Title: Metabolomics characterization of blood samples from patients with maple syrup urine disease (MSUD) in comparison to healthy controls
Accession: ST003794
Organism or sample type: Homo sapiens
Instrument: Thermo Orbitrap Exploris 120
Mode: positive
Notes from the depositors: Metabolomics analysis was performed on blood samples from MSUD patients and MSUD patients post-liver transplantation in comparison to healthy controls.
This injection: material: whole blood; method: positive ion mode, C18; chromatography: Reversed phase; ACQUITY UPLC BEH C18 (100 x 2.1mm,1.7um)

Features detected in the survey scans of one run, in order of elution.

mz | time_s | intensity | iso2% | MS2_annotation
106.050 | 34 | 1.5e7 | - |
182.081 | 35 | 5.7e7 | 2 | C9H12NO3+
159.028 | 35 | 4.2e7 | - |
119.090 | 35 | 1.7e7 | - |
136.076 | 35 | 1.6e7 | - |
137.046 | 35 | 2.2e8 | - |
132.077 | 35 | 4.6e7 | - |
308.090 | 35 | 2.5e7 | 4 |
98.984 | 35 | 1.8e7 | - | H4O4P+
150.058 | 36 | 1.6e8 | - | Methionine, C5H11NO2S [M+H]+
84.081 | 36 | 1.1e8 | - |
133.032 | 36 | 3.4e7 | - | C5H9O2S+
121.122 | 36 | 2.6e7 | - |
118.086 | 40 | 1.4e8 | - |
72.081 | 41 | 4.0e7 | - |
118.086 | 42 | 1.5e8 | - |
121.122 | 42 | 3.5e7 | - |
123.055 | 44 | 5.3e7 | - | Nicotinamide, C6H6N2O [M+H]+
80.050 | 44 | 1.4e7 | - |
150.058 | 44 | 1.8e8 | - |
121.122 | 44 | 3.2e7 | - |
204.123 | 45 | 8.8e7 | 1 | Acetylcarnitine, C9H18NO4 [M]+
150.058 | 46 | 2.5e8 | 4 | Methionine, C5H11NO2S [M+H]+
308.090 | 46 | 7.6e7 | 4 |
133.032 | 46 | 5.3e7 | 4 | C5H9O2S+
123.055 | 49 | 1.5e8 | - | C6H7N2O+
84.081 | 49 | 1.1e8 | - |
86.097 | 50 | 5.1e7 | - |
121.122 | 50 | 2.4e7 | - |
80.050 | 51 | 1.8e7 | - |
123.055 | 51 | 1.4e8 | - | C6H7N2O+
86.097 | 52 | 6.4e7 | - |
84.081 | 53 | 1.2e8 | - |
137.046 | 53 | 4.9e8 | - |
175.001 | 54 | 5.4e7 | - |
159.028 | 54 | 4.5e7 | - |
86.097 | 54 | 7.8e7 | - |
80.050 | 55 | 2.0e7 | - |
121.122 | 55 | 1.9e7 | - |
86.097 | 56 | 1.0e8 | - |
84.081 | 57 | 1.2e8 | - |
153.041 | 59 | 2.7e7 | - |
80.050 | 59 | 1.9e7 | - |
136.076 | 60 | 2.9e7 | - | C8H10NO+
86.097 | 61 | 1.7e8 | - |
80.050 | 63 | 1.7e7 | - |
182.081 | 64 | 1.7e8 | - | C9H12NO3+
136.076 | 64 | 4.3e7 | - | C8H10NO+
165.054 | 64 | 3.6e7 | - |
123.044 | 64 | 1.9e7 | - |
86.097 | 65 | 2.3e8 | - |
132.102 | 65 | 8.1e8 | - | C6H14NO2+
86.097 | 66 | 2.2e8 | - |
80.050 | 67 | 1.6e7 | - |
84.081 | 70 | 1.1e8 | - |
121.122 | 70 | 1.9e7 | - |
132.102 | 71 | 7.7e8 | - | C6H14NO2+
84.081 | 74 | 9.8e7 | - |
121.122 | 74 | 1.8e7 | - |
137.046 | 80 | 3.5e8 | - |
269.088 | 80 | 6.5e7 | 2 | C10H12N4O5 [M+H]+
307.043 | 80 | 4.7e7 | 6 |
291.069 | 80 | 3.4e7 | 1 |
218.138 | 80 | 2.3e7 | - |
138.049 | 80 | 2.0e7 | - |
189.123 | 80 | 2.0e7 | - |
152.057 | 80 | 1.5e7 | - | C5H6N5O+
86.097 | 81 | 2.2e7 | - |
121.122 | 82 | 2.9e7 | - |
84.081 | 83 | 9.9e7 | - |
80.050 | 86 | 1.8e7 | - |
84.081 | 87 | 1.0e8 | - |
121.122 | 90 | 3.4e7 | - |
125.112 | 90 | 2.4e7 | - |
120.081 | 91 | 4.9e7 | - | C8H10N+
80.050 | 93 | 1.8e7 | - |
84.081 | 93 | 1.1e8 | - |
125.112 | 94 | 1.2e8 | - |
80.050 | 97 | 1.9e7 | - |
107.080 | 98 | 1.7e7 | - |
171.117 | 98 | 5.0e8 | - |
125.112 | 98 | 2.5e8 | - |
124.106 | 98 | 3.2e7 | - |
126.115 | 98 | 2.1e7 | - |
121.122 | 99 | 3.3e7 | - |
121.084 | 100 | 3.9e7 | - |
120.081 | 101 | 4.6e8 | - | C8H10N+
166.086 | 101 | 8.2e8 | - | C9H12NO2+
103.054 | 102 | 6.0e7 | - |
95.049 | 102 | 1.5e7 | - |
121.084 | 107 | 2.2e7 | - |
121.122 | 107 | 2.8e7 | - |
128.019 | 108 | 1.6e7 | - |
84.081 | 109 | 1.1e8 | - |
80.050 | 109 | 1.9e7 | - |
121.122 | 113 | 3.0e7 | - |
84.081 | 115 | 1.0e8 | - |
128.019 | 118 | 1.9e7 | - |
121.122 | 119 | 2.9e7 | - |
128.019 | 123 | 1.9e7 | - |
121.122 | 123 | 2.4e7 | - |
80.050 | 123 | 1.9e7 | - |
84.081 | 132 | 1.2e8 | - |
137.046 | 133 | 3.5e7 | - |
80.050 | 134 | 2.1e7 | - |
121.122 | 135 | 1.7e7 | - |
137.046 | 136 | 3.5e7 | - |
82.538 | 136 | 2.4e7 | - |
128.019 | 141 | 1.6e7 | - |
80.050 | 143 | 2.2e7 | - |
232.154 | 144 | 9.2e7 | 1 | C11H22NO4+
82.538 | 144 | 3.0e7 | - |
223.107 | 146 | 1.9e7 | - |
120.081 | 146 | 1.6e7 | - | C8H10N+
84.081 | 147 | 1.5e8 | - |
132.102 | 147 | 2.1e7 | - | C6H14NO2+
220.118 | 147 | 1.9e7 | - | pantothenic acid, C9H17NO5 [M+H]+
137.046 | 148 | 2.1e7 | - |
121.122 | 148 | 2.0e7 | - |
128.019 | 148 | 1.6e7 | - |
247.128 | 149 | 4.0e7 | 1 | aspartylleucine, C10H18N2O5 [M+H]+
137.046 | 149 | 2.4e7 | - |
128.019 | 152 | 1.9e7 | - |
84.081 | 153 | 1.6e8 | - |
94.045 | 153 | 1.5e7 | - |
82.066 | 153 | 1.5e7 | - |
417.245 | 154 | 2.1e7 | 3 | C17H33N6O6+
84.081 | 156 | 1.6e8 | - |
94.045 | 156 | 1.5e7 | 2 |
121.122 | 158 | 2.4e7 | - |
137.046 | 158 | 1.9e7 | - |
128.019 | 161 | 2.0e7 | - |
82.538 | 161 | 3.5e7 | - |
146.060 | 161 | 2.6e7 | - |
188.070 | 162 | 2.8e8 | 1 |
205.097 | 162 | 2.3e8 | 1 | C11H13N2O2+
80.050 | 162 | 2.6e7 | - |
144.081 | 162 | 1.8e7 | - |
159.092 | 162 | 1.5e7 | - | C10H11N2+
82.066 | 162 | 1.6e7 | - |
84.081 | 163 | 1.8e8 | - |
298.096 | 164 | 2.0e7 | - | 5'-methylthioadenosine, C11H15N5O3S [M+H]+
137.015 | 164 | 1.6e7 | 38 | C8H6Cl+
200.047 | 165 | 3.1e9 | 35 | Fenclonine, C9H10ClNO2 [M+H]+
154.042 | 165 | 1.3e9 | 33 | C8H9ClN+
118.065 | 165 | 1.2e8 | - | C8H8N+
155.045 | 165 | 1.2e8 | 31 |
119.073 | 165 | 6.6e7 | - |
91.055 | 165 | 3.4e7 | - |
141.010 | 165 | 2.7e7 | 35 | C7H6ClO+
117.057 | 165 | 2.0e7 | - |
281.113 | 166 | 1.6e7 | - | Asp-Phe, C13H16N2O5 [M+H]+
84.081 | 167 | 2.0e8 | - |
114.091 | 167 | 1.8e8 | - |
80.050 | 167 | 2.7e7 | - |
121.122 | 168 | 2.9e7 | - |
82.066 | 168 | 1.9e7 | - |
128.019 | 170 | 2.1e7 | - |
82.066 | 170 | 1.8e7 | - |
227.175 | 171 | 3.8e7 | - | C12H23N2O2+
94.045 | 172 | 2.0e7 | - |
82.538 | 172 | 3.6e7 | - |
84.081 | 172 | 2.1e8 | - |
82.066 | 172 | 1.8e7 | - |
94.045 | 174 | 2.0e7 | - |
84.081 | 177 | 2.1e8 | - |
82.538 | 178 | 4.0e7 | - |
128.019 | 178 | 2.3e7 | - |
84.081 | 179 | 2.1e8 | - |
94.045 | 179 | 2.5e7 | - |
121.122 | 179 | 2.9e7 | - |
82.538 | 180 | 4.1e7 | - |
82.066 | 180 | 1.7e7 | - |
114.092 | 181 | 1.9e8 | - |
82.066 | 183 | 1.8e7 | - |
128.019 | 184 | 2.2e7 | - |
82.538 | 184 | 4.2e7 | - |
94.045 | 184 | 2.6e7 | - |
84.081 | 186 | 2.0e8 | - |
128.019 | 188 | 2.3e7 | - |
84.081 | 188 | 2.1e8 | - |
82.066 | 188 | 1.7e7 | - |
137.046 | 189 | 1.9e7 | - |
110.009 | 190 | 1.5e7 | - |
84.081 | 191 | 2.1e8 | - |
80.050 | 191 | 2.8e7 | - |
82.066 | 192 | 1.7e7 | - |
121.122 | 192 | 2.9e7 | - |
82.538 | 196 | 4.9e7 | - |
94.045 | 196 | 3.3e7 | - |
128.019 | 196 | 2.4e7 | - |
151.035 | 196 | 4.2e7 | - |
82.066 | 196 | 1.7e7 | - |
80.050 | 199 | 2.7e7 | - |
82.066 | 199 | 1.7e7 | - |
128.019 | 201 | 2.5e7 | - |
84.081 | 202 | 2.1e8 | - |
110.009 | 202 | 1.4e7 | - |
82.538 | 203 | 4.9e7 | - |
151.035 | 204 | 4.3e7 | - |
128.019 | 204 | 2.4e7 | - |
94.045 | 204 | 3.7e7 | - |
82.066 | 204 | 1.7e7 | - |
110.009 | 206 | 1.5e7 | - |
80.050 | 207 | 2.8e7 | - |
82.066 | 207 | 1.8e7 | - |
151.035 | 210 | 5.1e7 | - |
128.019 | 210 | 2.5e7 | - |
82.066 | 210 | 1.8e7 | - |
362.241 | 211 | 1.7e7 | 2 |
110.009 | 211 | 1.6e7 | - |
340.259 | 212 | 1.7e8 | 2 | C18H34N3O3+
84.081 | 212 | 2.3e8 | - |
94.045 | 212 | 4.2e7 | - |
82.538 | 213 | 5.3e7 | - |
128.019 | 213 | 2.6e7 | - |
82.538 | 214 | 4.9e7 | - |
84.081 | 215 | 2.2e8 | - |
94.045 | 215 | 4.1e7 | - |
121.122 | 215 | 2.7e7 | - |
82.066 | 215 | 1.8e7 | - |
151.035 | 216 | 5.0e7 | - |
110.009 | 216 | 1.5e7 | - |
121.122 | 217 | 2.7e7 | - |
73.532 | 217 | 1.5e7 | - |
84.081 | 218 | 2.1e8 | - |
80.050 | 218 | 2.8e7 | - |
82.066 | 218 | 1.7e7 | - |
82.538 | 219 | 5.3e7 | - |
128.019 | 219 | 2.6e7 | - |
110.009 | 219 | 1.6e7 | - |
94.045 | 219 | 3.8e7 | - |
121.122 | 221 | 2.8e7 | - |
80.050 | 221 | 2.9e7 | - |
73.532 | 221 | 1.5e7 | - |
82.538 | 222 | 5.6e7 | - |
151.035 | 222 | 5.2e7 | - |
94.045 | 222 | 4.7e7 | - |
128.019 | 222 | 2.6e7 | - |
121.122 | 224 | 2.9e7 | - |
82.537 | 224 | 4.6e7 | - |
151.035 | 225 | 5.5e7 | - |
82.066 | 225 | 1.9e7 | - |
94.045 | 227 | 5.0e7 | - |
84.081 | 229 | 2.2e8 | - |
73.532 | 229 | 1.6e7 | - |
82.538 | 230 | 6.1e7 | - |
151.035 | 230 | 5.7e7 | - |
94.045 | 230 | 5.1e7 | - |
128.019 | 230 | 2.7e7 | - |
110.009 | 232 | 1.8e7 | - |
84.081 | 233 | 2.3e8 | - |
82.066 | 233 | 1.8e7 | - |
128.019 | 234 | 2.5e7 | - |
73.532 | 234 | 1.6e7 | - |
82.538 | 234 | 6.4e7 | - |
94.045 | 234 | 5.3e7 | - |
80.050 | 234 | 3.1e7 | - |
110.009 | 235 | 1.6e7 | - |
84.081 | 237 | 2.4e8 | - |
151.035 | 237 | 6.0e7 | - |
137.046 | 238 | 1.7e7 | - |
102.128 | 238 | 1.7e7 | - |
121.122 | 239 | 3.0e7 | - |
73.532 | 239 | 1.5e7 | - |
128.019 | 240 | 2.7e7 | - |
82.538 | 241 | 6.6e7 | - |
151.035 | 241 | 6.5e7 | - |
82.066 | 241 | 1.9e7 | - |
260.185 | 241 | 1.8e7 | - |
84.081 | 241 | 2.4e8 | - |
94.045 | 241 | 5.8e7 | - |
123.040 | 241 | 1.8e7 | - |
84.081 | 242 | 2.2e8 | - |
123.040 | 243 | 1.8e7 | - |
102.128 | 244 | 1.6e7 | - |
121.122 | 246 | 3.1e7 | - |
453.342 | 247 | 1.3e8 | 4 | C24H45N4O4+
84.081 | 248 | 2.6e8 | - |
94.045 | 248 | 6.0e7 | - |
110.009 | 248 | 1.9e7 | - |
102.128 | 248 | 1.8e7 | - |
128.019 | 249 | 2.7e7 | - |
80.050 | 251 | 3.0e7 | - |
82.066 | 251 | 1.9e7 | - |
84.081 | 252 | 2.5e8 | - |
94.045 | 252 | 6.4e7 | - |
110.009 | 252 | 1.9e7 | - |
73.532 | 252 | 1.7e7 | - |
151.035 | 253 | 6.9e7 | - |
151.035 | 255 | 7.1e7 | - |
82.538 | 255 | 6.8e7 | - |
94.045 | 255 | 6.6e7 | - |
73.532 | 255 | 1.8e7 | - |
151.035 | 257 | 6.7e7 | - |
121.122 | 257 | 2.6e7 | - |
110.009 | 257 | 1.9e7 | - |
82.066 | 258 | 1.7e7 | - |
73.532 | 260 | 1.9e7 | - |
82.066 | 260 | 1.8e7 | - |
128.019 | 261 | 2.7e7 | - |
151.035 | 262 | 7.6e7 | - |
94.045 | 262 | 7.2e7 | - |
121.122 | 262 | 2.9e7 | - |
73.532 | 262 | 1.9e7 | - |
102.128 | 263 | 2.0e7 | - |
82.537 | 264 | 6.4e7 | - |
94.045 | 265 | 6.8e7 | - |
82.066 | 265 | 1.7e7 | - |
84.081 | 265 | 2.5e8 | - |
128.019 | 266 | 2.8e7 | - |
121.122 | 266 | 2.6e7 | - |
94.045 | 267 | 8.3e7 | - |
151.035 | 267 | 7.8e7 | - |
82.066 | 267 | 1.7e7 | - |
121.122 | 269 | 3.3e7 | - |
128.019 | 269 | 2.9e7 | - |
110.009 | 269 | 2.1e7 | - |
84.081 | 270 | 2.6e8 | - |
94.045 | 270 | 8.1e7 | - |
151.035 | 270 | 8.0e7 | - |
73.532 | 270 | 2.1e7 | - |
82.066 | 270 | 1.9e7 | - |
84.081 | 272 | 2.7e8 | - |
82.538 | 272 | 7.9e7 | - |
121.122 | 272 | 2.9e7 | - |
73.532 | 272 | 2.2e7 | - |
82.066 | 272 | 2.0e7 | - |
128.019 | 275 | 2.8e7 | - |
121.122 | 276 | 2.8e7 | - |
151.035 | 277 | 8.4e7 | - |
110.009 | 277 | 2.2e7 | - |
80.050 | 278 | 3.1e7 | - |
128.019 | 279 | 2.8e7 | - |
73.532 | 280 | 2.5e7 | - |
94.045 | 280 | 9.3e7 | - |
82.538 | 280 | 8.8e7 | - |
151.035 | 280 | 8.6e7 | - |
82.066 | 280 | 2.0e7 | - |
102.128 | 280 | 2.2e7 | - |
102.128 | 282 | 2.3e7 | - |
82.066 | 283 | 2.0e7 | - |
94.045 | 284 | 9.4e7 | - |
128.019 | 285 | 2.9e7 | - |
282.278 | 286 | 1.7e7 | - |
110.009 | 287 | 2.2e7 | - |
82.066 | 287 | 1.8e7 | - |
84.081 | 288 | 2.7e8 | - |
128.019 | 288 | 2.8e7 | - |
82.538 | 288 | 8.8e7 | - |
151.035 | 290 | 9.1e7 | - |
103.561 | 290 | 1.6e7 | - |
94.045 | 290 | 9.8e7 | - |
121.122 | 290 | 2.9e7 | - |
84.081 | 291 | 2.8e8 | - |
103.561 | 292 | 1.7e7 | - |
128.019 | 292 | 3.1e7 | - |
110.009 | 292 | 2.3e7 | - |
82.066 | 292 | 2.0e7 | - |
73.532 | 293 | 2.7e7 | - |
94.045 | 295 | 1.0e8 | - |
151.035 | 295 | 9.6e7 | - |
121.122 | 295 | 2.8e7 | - |
82.066 | 296 | 1.9e7 | - |
151.035 | 298 | 9.7e7 | - |
82.538 | 298 | 9.2e7 | - |
128.019 | 298 | 2.9e7 | - |
102.128 | 298 | 2.7e7 | - |
73.532 | 299 | 2.8e7 | - |
85.085 | 300 | 1.8e7 | - |
82.538 | 302 | 9.5e7 | - |
82.066 | 302 | 2.0e7 | - |
83.536 | 302 | 1.5e7 | - |
128.019 | 302 | 3.1e7 | - |
84.081 | 303 | 2.6e8 | - |
121.122 | 304 | 2.9e7 | - |
84.081 | 304 | 2.8e8 | - |
82.537 | 305 | 8.6e7 | - |
128.019 | 306 | 3.0e7 | - |
121.122 | 306 | 2.9e7 | - |
110.009 | 308 | 2.5e7 | - |
128.019 | 309 | 3.0e7 | - |
73.532 | 309 | 2.9e7 | - |
84.081 | 309 | 2.8e8 | - |
151.035 | 309 | 1.1e8 | - |
84.081 | 310 | 2.9e8 | - |
82.066 | 312 | 1.9e7 | - |
121.122 | 312 | 3.2e7 | - |
102.128 | 313 | 3.0e7 | - |
82.538 | 314 | 1.1e8 | - |
73.532 | 314 | 3.4e7 | - |
110.009 | 314 | 2.6e7 | - |
82.066 | 314 | 2.0e7 | - |
82.014 | 314 | 1.5e7 | - |
84.081 | 314 | 3.0e8 | - |
103.561 | 314 | 2.4e7 | - |
142.071 | 314 | 2.2e7 | - |
128.019 | 315 | 3.0e7 | - |
121.122 | 315 | 2.7e7 | - |
82.538 | 316 | 9.1e7 | - |
